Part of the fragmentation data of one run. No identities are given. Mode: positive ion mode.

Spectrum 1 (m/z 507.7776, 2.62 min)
- VERY STRONG, >50%: 314.1722
- STRONG, 15-50%: 217.1190 315.1731 474.2066 266.1262
- MEDIUM, 4-15%: 476.2615 399.7136 491.2404 70.0644 328.1909 346.1694 337.1904 446.2231 363.1812

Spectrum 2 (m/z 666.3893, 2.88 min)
- VERY STRONG, >50%: 284.1606
- STRONG, 15-50%: 666.3914 285.1641 187.1081
- MEDIUM, 4-15%: 383.2318 622.0242 355.1975 126.0519 553.2941 270.1455 430.8686 266.1494
- WEAK, <4%: 252.1323

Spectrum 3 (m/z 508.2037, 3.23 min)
- VERY STRONG, >50%: 332.1662
- STRONG, 15-50%: 333.1698
- MEDIUM, 4-15%: 192.1200 237.0012 508.2008 134.0274
- WEAK, <4%: 235.1906

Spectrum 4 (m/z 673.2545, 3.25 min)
- VERY STRONG, >50%: 673.2469 203.0505
- STRONG, 15-50%: 493.1830 629.2599
- MEDIUM, 4-15%: 511.1884 449.1921 494.1793 204.0569 230.1127 630.2480 631.2615
- WEAK, <4%: 543.1957 205.0580 655.2373

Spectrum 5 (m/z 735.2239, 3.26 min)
- VERY STRONG, >50%: 587.1804
- STRONG, 15-50%: 543.1896 588.1846 569.1720
- MEDIUM, 4-15%: 689.2093 707.2228 525.1792 544.1933 589.1846 570.1780 690.2064 158.9949 644.0098 645.2181

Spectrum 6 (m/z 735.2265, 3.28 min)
- VERY STRONG, >50%: 587.1811
- STRONG, 15-50%: 588.1833 543.1909 569.1698 689.2156 707.2202
- MEDIUM, 4-15%: 544.1904 158.9986 570.1721 644.0086 589.1898 483.1675 546.1774 525.1820

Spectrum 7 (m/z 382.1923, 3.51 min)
- VERY STRONG, >50%: 298.4836

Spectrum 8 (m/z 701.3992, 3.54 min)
- VERY STRONG, >50%: 701.3958
- MEDIUM, 4-15%: 644.0123 142.9704 327.4975

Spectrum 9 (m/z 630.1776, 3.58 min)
- VERY STRONG, >50%: 476.1141 303.0865
- STRONG, 15-50%: 129.0545 325.0747
- MEDIUM, 4-15%: 331.0989 477.1145 304.0917 85.0273 449.1422 401.0848 627.3466 395.1142 305.0925 526.7122

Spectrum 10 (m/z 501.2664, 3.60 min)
- VERY STRONG, >50%: 501.2613
- STRONG, 15-50%: 498.2480
- MEDIUM, 4-15%: 498.7538 377.0868 229.1532 201.1183 89.0601 376.3388 367.1945

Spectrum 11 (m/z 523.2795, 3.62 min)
- VERY STRONG, >50%: 523.2728
- MEDIUM, 4-15%: 520.7670 520.2612 521.2709 133.0834
- WEAK, <4%: 239.1539 182.0754 404.0801 89.0601 520.0338 110.0742

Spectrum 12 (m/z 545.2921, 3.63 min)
- VERY STRONG, >50%: 545.2856
- MEDIUM, 4-15%: 542.2746 542.7757 217.1027 389.0976

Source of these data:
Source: Homo sapiens
Mass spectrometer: maXis
Preparation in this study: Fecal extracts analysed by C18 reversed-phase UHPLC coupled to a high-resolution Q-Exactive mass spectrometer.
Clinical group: Crohn's disease
Material: feces
Data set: IBD Severity Part 2 Human Samples
